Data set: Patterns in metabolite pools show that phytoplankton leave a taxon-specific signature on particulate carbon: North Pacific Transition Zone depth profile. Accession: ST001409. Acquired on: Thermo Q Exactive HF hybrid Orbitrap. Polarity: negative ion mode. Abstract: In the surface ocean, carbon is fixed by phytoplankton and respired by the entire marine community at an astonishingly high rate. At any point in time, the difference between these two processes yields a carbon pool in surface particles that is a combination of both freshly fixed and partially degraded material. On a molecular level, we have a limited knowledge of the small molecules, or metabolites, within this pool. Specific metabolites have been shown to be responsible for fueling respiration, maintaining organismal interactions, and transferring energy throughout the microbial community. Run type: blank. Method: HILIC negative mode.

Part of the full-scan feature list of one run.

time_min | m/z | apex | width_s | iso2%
4.91 | 377.143 | 3.5e5 | 38 | -
4.95 | 129.055 | 1.6e5 | 10 | -
4.96 | 60.974 | 2.3e5 | 17 | -
4.98 | 61.037 | 1.5e5 | 17 | -
4.98 | 215.074 | 1.1e5 | 5 | -
5.04 | 562.876 | 1.5e5 | 19 | -
5.04 | 250.037 | 1.5e5 | 26 | -
5.05 | 154.087 | 1.4e5 | 18 | -
5.07 | 89.023 | 1.2e5 | 5 | -
5.07 | 151.039 | 8.9e4 | 9 | -
5.08 | 117.018 | 9.5e4 | 6 | -
5.10 | 182.996 | 2.0e5 | 21 | -
5.10 | 167.054 | 9.8e4 | 5 | -
5.11 | 96.969 | 1.3e5 | 11 | -
5.11 | 336.328 | 1.1e5 | 8 | -
5.13 | 61.009 | 2.1e5 | 44 | -
5.14 | 348.870 | 1.2e5 | 11 | -
5.16 | 60.957 | 4.2e5 | 51 | -
5.17 | 61.027 | 3.8e5 | 21 | -
5.17 | 61.009 | 1.8e5 | 8 | -
5.17 | 76.969 | 1.5e5 | 23 | -
5.19 | 157.015 | 1.1e5 | 8 | -
5.19 | 226.054 | 9.2e4 | 6 | -
5.20 | 82.040 | 4.0e5 | 9 | -
5.20 | 124.051 | 3.4e5 | 8 | -
5.20 | 123.055 | 2.5e5 | 27 | -
5.20 | 227.552 | 2.5e5 | 30 | -
5.20 | 81.045 | 2.0e5 | 35 | -
5.20 | 91.039 | 1.3e5 | 8 | -
5.23 | 60.974 | 2.1e5 | 26 | -
5.23 | 213.073 | 1.4e5 | 16 | -
5.25 | 227.548 | 2.1e5 | 17 | -
5.25 | 188.905 | 1.6e5 | 12 | -
5.25 | 95.979 | 1.5e5 | 18 | -
5.26 | 168.033 | 1.5e5 | 17 | -
5.28 | 304.771 | 2.3e5 | 11 | -
5.29 | 438.808 | 2.6e5 | 10 | -
5.29 | 360.716 | 2.6e5 | 11 | -
5.29 | 306.769 | 1.9e5 | 9 | -
5.29 | 355.099 | 1.3e5 | 11 | -
5.34 | 316.740 | 4.5e5 | 6 | -
5.34 | 284.268 | 1.5e5 | 19 | -
5.34 | 318.738 | 1.5e5 | 5 | -
5.35 | 362.715 | 2.6e5 | 8 | -
5.35 | 61.998 | 2.5e5 | 19 | -
5.35 | 79.956 | 1.2e5 | 8 | -
5.37 | 61.027 | 3.8e5 | 23 | -
5.37 | 82.029 | 2.0e5 | 14 | -
5.37 | 152.038 | 1.7e5 | 15 | -
5.37 | 421.169 | 1.2e5 | 4 | -
5.37 | 134.035 | 1.1e5 | 7 | -
5.37 | 98.024 | 1.0e5 | 11 | -
5.38 | 138.019 | 1.7e5 | 14 | -
5.38 | 72.992 | 1.6e5 | 33 | -
5.40 | 154.087 | 1.5e5 | 30 | -
5.41 | 61.004 | 2.0e5 | 8 | -
5.41 | 146.965 | 1.6e5 | 11 | -
5.41 | 273.077 | 1.5e5 | 14 | -
5.41 | 256.086 | 1.3e5 | 7 | -
5.43 | 91.039 | 2.0e5 | 22 | -
5.43 | 171.066 | 1.5e5 | 8 | -
5.44 | 93.034 | 4.3e5 | 56 | -
5.44 | 61.018 | 2.7e5 | 13 | -
5.44 | 348.870 | 1.4e5 | 15 | -
5.46 | 136.040 | 1.8e5 | 20 | -
5.46 | 61.037 | 1.6e5 | 8 | -
5.46 | 199.170 | 1.1e5 | 10 | -
5.50 | 100.039 | 1.3e5 | 6 | -
5.52 | 167.054 | 1.1e5 | 7 | -
5.54 | 61.010 | 2.0e5 | 9 | -
5.54 | 133.051 | 1.1e5 | 7 | -
5.55 | 157.015 | 1.5e5 | 31 | -
5.57 | 227.548 | 2.0e5 | 10 | -
5.57 | 173.045 | 1.1e5 | 14 | -
5.58 | 115.939 | 1.0e5 | 7 | -
5.60 | 89.023 | 1.4e5 | 35 | -
5.60 | 104.042 | 1.0e5 | 15 | -
5.61 | 160.911 | 1.7e5 | 82 | -
5.66 | 132.056 | 3.0e5 | 13 | -
5.66 | 100.960 | 2.0e5 | 68 | -
5.66 | 157.050 | 1.5e5 | 20 | -
5.66 | 95.979 | 1.2e5 | 9 | -
5.66 | 562.875 | 1.1e5 | 7 | -
5.67 | 61.009 | 2.2e5 | 14 | -
5.69 | 98.024 | 1.5e5 | 15 | -
5.69 | 64.000 | 1.3e5 | 7 | -
5.70 | 243.063 | 3.5e5 | 20 | -
5.70 | 241.996 | 1.5e5 | 15 | -
5.73 | 111.019 | 2.8e5 | 20 | -
5.75 | 60.974 | 2.3e5 | 20 | -
5.76 | 180.094 | 4.4e5 | 16 | -
5.76 | 72.016 | 1.8e5 | 40 | -
5.78 | 390.176 | 2.8e5 | 21 | -
5.78 | 91.039 | 1.3e5 | 8 | -
5.79 | 135.097 | 2.2e5 | 23 | -
5.79 | 178.081 | 2.2e5 | 19 | -
5.79 | 256.087 | 1.5e5 | 18 | -
5.79 | 171.066 | 1.2e5 | 27 | -
5.81 | 82.040 | 3.0e5 | 9 | -
5.81 | 100.039 | 1.4e5 | 16 | -
